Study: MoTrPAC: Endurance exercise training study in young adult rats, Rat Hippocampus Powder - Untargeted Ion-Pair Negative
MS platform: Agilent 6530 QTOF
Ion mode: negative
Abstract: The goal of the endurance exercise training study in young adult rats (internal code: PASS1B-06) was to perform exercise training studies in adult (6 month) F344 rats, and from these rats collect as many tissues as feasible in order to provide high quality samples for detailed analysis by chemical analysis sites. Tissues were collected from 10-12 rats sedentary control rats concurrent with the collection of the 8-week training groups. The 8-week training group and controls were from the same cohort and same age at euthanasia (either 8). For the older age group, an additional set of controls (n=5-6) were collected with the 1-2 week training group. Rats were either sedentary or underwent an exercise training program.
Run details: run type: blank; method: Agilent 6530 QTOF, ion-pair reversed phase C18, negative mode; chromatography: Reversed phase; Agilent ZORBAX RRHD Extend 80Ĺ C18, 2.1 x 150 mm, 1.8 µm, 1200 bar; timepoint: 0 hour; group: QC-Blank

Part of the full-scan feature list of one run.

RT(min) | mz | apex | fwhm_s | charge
17.18 | 879.651 | 1.1e3 | 17 | -
17.18 | 931.581 | 6.6e2 | 8 | -
17.18 | 890.642 | 6.5e2 | 9 | -
17.20 | 815.621 | 6.4e2 | 9 | -
17.20 | 1018.477 | 6.0e2 | 10 | -
17.21 | 1020.589 | 9.7e2 | 4 | -
17.21 | 785.575 | 9.2e2 | 15 | -
17.21 | 884.740 | 7.3e2 | 18 | -
17.21 | 892.629 | 6.7e2 | 21 | -
17.23 | 897.630 | 1.3e3 | 22 | -
17.23 | 912.583 | 8.7e2 | 11 | -
17.23 | 697.994 | 6.7e2 | 11 | -
17.23 | 1034.613 | 6.6e2 | 6 | -
17.25 | 141.017 | 9.0e2 | 33 | -
17.25 | 1056.518 | 7.9e2 | 9 | -
17.25 | 1030.644 | 7.7e2 | 9 | -
17.25 | 952.600 | 6.7e2 | 14 | -
17.25 | 718.012 | 6.7e2 | 11 | -
17.26 | 947.574 | 1.1e3 | 5 | -
17.26 | 654.599 | 9.6e2 | 17 | -
17.26 | 991.514 | 8.5e2 | 6 | 1
17.26 | 965.585 | 8.3e2 | 10 | -
17.26 | 762.974 | 6.9e2 | 12 | -
17.26 | 741.526 | 6.3e2 | 18 | -
17.28 | 589.390 | 1.7e3 | 13 | -
17.28 | 836.629 | 1.2e3 | 18 | 1
17.28 | 681.603 | 1.1e3 | 17 | -
17.28 | 776.585 | 9.2e2 | 8 | -
17.28 | 957.551 | 8.9e2 | 16 | -
17.28 | 785.591 | 8.6e2 | 7 | -
17.28 | 851.637 | 8.1e2 | 7 | -
17.28 | 1035.535 | 7.8e2 | 9 | -
17.28 | 899.623 | 7.5e2 | 21 | -
17.28 | 1161.408 | 7.5e2 | 11 | -
17.28 | 1189.433 | 7.4e2 | 9 | -
17.28 | 1033.620 | 6.1e2 | 8 | -
17.30 | 749.615 | 1.6e3 | 22 | 1
17.30 | 813.587 | 1.4e3 | 17 | -
17.30 | 955.655 | 1.4e3 | 33 | -
17.30 | 911.577 | 1.3e3 | 13 | -
